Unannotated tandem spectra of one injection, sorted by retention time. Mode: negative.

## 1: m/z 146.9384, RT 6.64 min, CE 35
61.9878 100
89.0236 4
97.9782 4
102.9311 25
102.9371 8
102.9479 7
136.9403 4

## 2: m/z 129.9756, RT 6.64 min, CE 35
57.9983 8
61.9878 100
67.0490 9
69.0017 8
88.0395 21
99.9036 7
111.1195 8

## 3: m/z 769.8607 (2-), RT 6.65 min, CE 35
127.0504 10
128.0343 15
145.0975 8
148.7625 5
148.7710 7
148.7798 9
148.7879 12
148.7967 10
148.8049 8
148.8129 7
173.4676 13
278.1111 23
296.1205 6
435.2081 17
554.7726 7
639.8001 5
645.8042 7
674.3169 24
702.8286 6
747.8430 8
769.8565 100
1098.5140 5

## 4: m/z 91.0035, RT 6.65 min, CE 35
50.5484 87
78.7264 100
78.8924 94

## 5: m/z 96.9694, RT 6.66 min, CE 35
78.9585 100
79.9568 99

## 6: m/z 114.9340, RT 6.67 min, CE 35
86.9635 8
97.9307 100
104.9532 7
114.9333 85

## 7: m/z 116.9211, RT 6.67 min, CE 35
99.9251 100
100.9253 4

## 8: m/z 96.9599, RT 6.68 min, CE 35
78.9585 38
79.9568 36
96.9594 100

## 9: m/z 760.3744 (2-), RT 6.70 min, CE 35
98.0238 4
114.0551 4
124.0394 6
127.0505 10
128.0345 100
129.0378 15
145.0974 26
146.1004 5
167.0450 4
167.0815 4
173.4631 10
173.4726 10
184.1081 7
212.1393 24
213.1426 7
256.1290 42
257.1325 14
664.3292 14
664.8293 8
737.8546 4
751.3653 6
760.3694 70

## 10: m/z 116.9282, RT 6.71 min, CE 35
99.9251 100
100.9252 4
116.9277 95

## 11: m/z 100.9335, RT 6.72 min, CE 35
50.7934 97
59.9622 85
60.7841 100
66.1638 88
68.7375 84
96.8368 95
97.2617 82

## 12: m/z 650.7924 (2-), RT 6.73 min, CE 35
72.3091 3
96.0085 4
97.0401 2
113.0713 5
115.0506 20
128.0346 23
145.0610 5
145.0974 6
180.1020 5
181.0973 8
212.1394 6
224.1395 3
241.1181 2
256.1291 14
277.1659 2
339.1657 6
577.7543 2
632.7772 2
641.7830 25
642.2853 3
650.7883 100
798.3307 2

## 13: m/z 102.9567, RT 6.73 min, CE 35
57.4197 91
64.0585 94
82.8654 98
98.1347 100

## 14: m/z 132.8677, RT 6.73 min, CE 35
96.9689 6
99.0696 4
99.9250 16
100.9330 67
102.9314 18
102.9371 6
115.9200 100
132.8670 38

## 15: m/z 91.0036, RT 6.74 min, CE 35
50.1168 100
57.3373 94
58.7554 82
87.9352 90

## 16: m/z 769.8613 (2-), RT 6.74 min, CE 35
98.0239 6
114.0191 4
124.0396 6
127.0506 9
128.0345 23
145.0972 5
173.4655 57
173.4758 12
238.0825 4
256.1293 5
278.1107 28
296.1203 6
315.6453 6
435.2092 7
610.2003 5
645.8067 8
674.3161 27
674.8254 5
702.8270 9
747.8414 10
769.8562 100
951.8719 4

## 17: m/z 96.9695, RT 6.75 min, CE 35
78.9585 90
79.9567 100

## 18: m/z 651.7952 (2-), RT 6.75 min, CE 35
78.9585 5
96.0084 6
96.9691 7
97.0401 5
113.0713 7
115.0506 32
128.0346 34
129.0380 4
134.0463 6
145.0610 8
145.0974 12
180.1021 7
181.0973 12
211.0003 7
212.1392 9
224.1391 4
256.1291 19
257.1325 5
339.1659 8
642.2848 15
642.7844 28
651.7902 100

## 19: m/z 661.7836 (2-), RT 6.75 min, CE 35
73.5302 3
97.0400 2
113.0712 2
115.0506 14
128.0345 20
145.0610 2
145.0972 5
173.4657 3
180.1020 2
181.0973 5
212.1394 4
256.1291 9
278.1113 3
339.1658 4
520.2325 2
570.7355 2
588.7473 2
637.7651 2
652.7734 19
653.2729 2
661.7793 100
820.3151 2

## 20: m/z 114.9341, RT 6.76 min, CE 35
52.7216 6
61.4334 7
75.5534 8
83.6017 6
97.9306 77
104.0432 7
114.9334 100

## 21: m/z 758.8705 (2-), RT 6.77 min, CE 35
84.3174 3
114.0554 2
124.0397 3
127.0506 7
128.0346 61
145.0974 17
167.0455 3
184.1081 3
212.1394 16
256.1291 33
534.7566 3
543.7804 2
634.8165 3
663.3259 14
685.3375 3
691.8389 3
712.8422 3
734.8542 6
736.8527 6
743.8605 3
749.8599 6
758.8655 100

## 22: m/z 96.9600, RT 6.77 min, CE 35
78.9585 35
79.9568 36
96.9595 100

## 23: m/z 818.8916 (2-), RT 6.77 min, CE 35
82.0291 3
90.9863 3
96.9593 3
124.0396 3
127.0505 7
128.0346 99
145.0974 35
167.0454 6
173.4630 6
173.4726 6
184.0719 6
184.1079 3
185.0555 3
195.1127 2
212.1393 48
255.1090 3
256.1290 81
466.7253 4
794.8780 2
796.8754 12
809.8817 4
818.8865 100

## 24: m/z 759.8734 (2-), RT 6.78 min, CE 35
98.0240 4
114.0553 4
124.0395 8
127.0506 9
128.0346 100
129.0380 11
145.0974 26
167.0816 4
173.4647 8
184.0716 4
184.1080 6
212.1395 24
213.1426 5
256.1292 43
257.1330 10
535.2585 4
663.8287 9
664.3303 5
735.8580 5
737.3567 5
737.8539 5
759.8682 77

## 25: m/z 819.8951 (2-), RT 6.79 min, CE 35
82.0291 4
84.0448 3
96.9593 4
124.0395 4
127.0506 9
128.0345 100
129.0378 9
145.0973 36
146.1005 5
167.0452 6
173.4664 23
184.0717 5
184.1080 2
195.1129 2
212.1393 42
213.1432 10
256.1291 73
257.1327 16
797.3769 8
797.8816 6
810.8837 3
819.8890 63

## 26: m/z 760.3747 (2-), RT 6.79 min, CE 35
95.9179 6
124.0394 10
127.0506 14
128.0345 100
129.0376 17
130.0390 6
145.0975 25
173.4624 32
173.4721 43
184.1073 6
212.1390 23
213.1424 7
256.1293 42
257.1325 18
258.1345 6
664.3285 10
664.8299 9
713.8487 7
736.3618 7
737.8548 8
760.3704 62
1116.5508 6

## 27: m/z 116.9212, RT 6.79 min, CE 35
99.9251 100
100.9254 3

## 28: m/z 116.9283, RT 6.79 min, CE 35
99.9251 100
100.9253 4
116.9278 89

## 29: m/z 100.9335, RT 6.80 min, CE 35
52.1830 79
56.3063 85
56.9787 99
60.1351 95
69.7915 91
74.4541 85
86.3910 91
91.3600 100

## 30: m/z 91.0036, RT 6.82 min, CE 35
63.6289 100
63.9613 100
66.3151 78
79.8967 91

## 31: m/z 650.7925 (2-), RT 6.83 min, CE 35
72.3090 3
73.0401 3
78.9583 3
96.0085 4
97.0401 3
113.0712 5
115.0506 23
128.0346 25
145.0610 6
145.0973 6
173.4644 8
180.1020 5
181.0972 8
211.0005 3
212.1394 7
224.1393 4
256.1290 12
339.1660 6
577.7511 3
641.7829 27
642.2854 3
650.7881 100

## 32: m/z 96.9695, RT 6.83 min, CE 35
78.9585 100
79.9568 94
90.0988 2

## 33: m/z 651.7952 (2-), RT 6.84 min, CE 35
73.0400 6
78.9584 16
96.0084 7
96.9690 18
113.0713 7
115.0505 29
128.0346 34
134.0464 18
145.0610 7
145.0975 11
173.4649 6
174.9792 5
180.1017 7
181.0971 11
211.0002 17
212.1396 8
256.1292 17
257.1327 6
339.1655 7
642.2842 15
642.7859 22
651.7906 100

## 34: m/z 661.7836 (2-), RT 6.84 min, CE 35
63.9861 4
64.0363 5
76.1747 4
102.3527 4
115.0504 16
128.0345 17
136.2921 4
145.0974 6
164.9905 4
173.4641 8
173.4725 8
181.0971 5
256.1296 7
341.0901 4
394.8589 5
644.5583 4
652.7767 28
661.7793 100
843.1250 4
1151.9828 4
1191.3333 4
1306.6675 4

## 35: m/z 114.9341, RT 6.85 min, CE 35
54.6531 13
65.6071 7
93.0326 8
97.9307 100
114.9334 99

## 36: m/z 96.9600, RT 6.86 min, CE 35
78.9585 39
79.9568 35
96.9595 100

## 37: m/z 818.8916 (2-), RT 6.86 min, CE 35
82.0293 3
90.9868 3
124.0395 6
127.0506 8
128.0345 90
145.0974 34
156.1129 4
167.0454 3
173.4673 53
184.0715 6
184.1087 3
185.0566 3
212.1394 41
256.1292 83
550.7504 3
685.4797 3
794.8862 3
796.8741 14
797.3743 6
809.8865 4
818.8863 100
1374.5189 4

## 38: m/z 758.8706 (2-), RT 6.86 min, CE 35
70.9566 3
84.3177 5
94.9092 3
127.0503 5
128.0346 53
145.0974 16
173.4656 38
182.3281 3
212.1394 16
215.4199 3
241.5912 3
250.8200 3
256.1292 31
284.6181 3
303.9867 3
338.4140 3
663.3253 12
691.8336 5
736.8503 5
749.8574 4
758.8644 100
999.4130 3

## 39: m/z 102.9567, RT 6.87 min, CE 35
54.5990 76
65.8346 100
66.2378 85
66.6568 81
69.2579 79
73.8914 80
90.3907 92

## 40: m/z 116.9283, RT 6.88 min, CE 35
99.9252 100
100.9253 4
116.9278 99

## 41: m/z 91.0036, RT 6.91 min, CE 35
57.9806 72
61.1570 79
63.8636 100
70.6941 88
72.3166 95

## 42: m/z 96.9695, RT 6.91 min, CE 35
78.9584 100
79.9567 93

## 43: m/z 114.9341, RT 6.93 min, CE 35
62.0066 7
66.9938 7
97.9307 100
114.9334 89

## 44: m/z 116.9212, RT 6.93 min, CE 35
99.9252 100
100.9253 4

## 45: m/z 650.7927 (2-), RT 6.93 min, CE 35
78.9583 19
96.9687 22
111.0192 18
113.0709 8
115.0504 25
127.0503 8
128.0345 29
134.0463 13
145.0606 9
145.0971 14
173.4687 69
181.0973 12
210.9999 23
212.1388 8
218.4244 7
256.1289 17
294.7589 8
339.1657 10
568.7494 11
641.7822 25
650.7886 100
1124.7112 9

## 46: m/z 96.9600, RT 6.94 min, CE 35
78.9585 37
79.9568 38
96.9594 100

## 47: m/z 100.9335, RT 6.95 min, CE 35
56.3208 86
58.0675 82
60.4177 73
61.3140 100

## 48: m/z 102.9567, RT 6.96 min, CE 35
50.1729 91
66.7494 98
68.2473 100
83.1651 98
85.4751 90

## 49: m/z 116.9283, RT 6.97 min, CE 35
99.9252 100
100.9254 3
116.9278 90

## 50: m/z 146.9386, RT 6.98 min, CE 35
61.9879 100
63.9838 9
102.9311 32
102.9479 17
126.0106 9

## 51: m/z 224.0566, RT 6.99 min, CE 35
53.9064 4
78.9223 5
107.0370 10
110.0241 5
122.0239 7
123.0318 100
138.0189 27
138.0240 5
148.0395 23
150.0552 12
165.0423 36
167.9381 4
169.0156 4
177.9021 6
180.0657 42
188.0920 7
202.8167 4
224.0551 11

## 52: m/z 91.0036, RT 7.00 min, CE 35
51.5279 92
57.1842 100
77.3714 91
77.6289 95
83.9009 92
84.3066 88

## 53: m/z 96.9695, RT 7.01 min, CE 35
78.9585 100
79.9568 88

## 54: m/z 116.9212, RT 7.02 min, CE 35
73.0289 2
99.9251 100
100.9253 3

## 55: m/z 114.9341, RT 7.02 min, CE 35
53.8135 9
66.8568 8
69.7380 9
71.5391 10
73.9433 9
78.3092 8
80.2515 9
90.3142 10
91.2388 9
97.9307 100
114.9333 71

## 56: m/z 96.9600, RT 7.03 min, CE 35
78.9585 41
79.9567 35
96.9594 100

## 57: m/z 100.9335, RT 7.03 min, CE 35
57.7870 81
62.2323 79
79.2411 80
88.9166 100
91.4631 80
92.9774 82

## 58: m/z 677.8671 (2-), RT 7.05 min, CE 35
72.4786 4
88.8817 3
103.4889 3
119.8024 3
128.0343 5
131.0818 4
155.8993 3
173.4680 9
184.0713 4
207.3625 4
224.4797 4
241.0929 5
242.1498 28
297.6458 3
314.2166 5
385.6673 4
438.6201 4
482.0457 4
534.2910 11
668.8572 16
677.8618 100
1265.4780 5

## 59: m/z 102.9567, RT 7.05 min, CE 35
57.0223 86
62.7692 91
74.9614 100
78.6178 85
95.8659 92

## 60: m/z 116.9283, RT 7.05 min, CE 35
99.9251 100
100.9252 3
116.9278 97

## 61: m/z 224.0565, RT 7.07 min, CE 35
59.0124 3
89.9164 4
91.9117 3
107.0369 9
110.0238 6
122.0238 8
123.0318 100
134.0242 4
136.0390 3
138.0188 22
138.0552 5
148.0395 20
150.0552 14
165.0422 36
177.9020 9
179.9177 4
180.0657 31
194.0450 5
200.0389 3
224.0552 9

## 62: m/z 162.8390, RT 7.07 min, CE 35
59.0527 20
83.0196 24
89.8685 27
92.9442 23
100.8530 21
152.0726 24
162.8379 100

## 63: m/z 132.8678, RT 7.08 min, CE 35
78.9582 4
94.9118 3
96.9688 5
99.9251 17
100.9329 55
102.9314 17
102.9372 6
115.0036 3
115.9199 100
121.1023 4
132.8670 32

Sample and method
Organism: Homo sapiens
Mass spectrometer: Thermo Fusion Tribrid Orbitrap
Run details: treatment: before FMT-AID; clinical group: ulcerative colitis; material: colon biopsy; factor: Pre-FMT; sample source: Biopsy; chromatography: Reversed phase; ACQUITY UPLC CSH C18 (100 x 1 mm, 1.7 um)
Data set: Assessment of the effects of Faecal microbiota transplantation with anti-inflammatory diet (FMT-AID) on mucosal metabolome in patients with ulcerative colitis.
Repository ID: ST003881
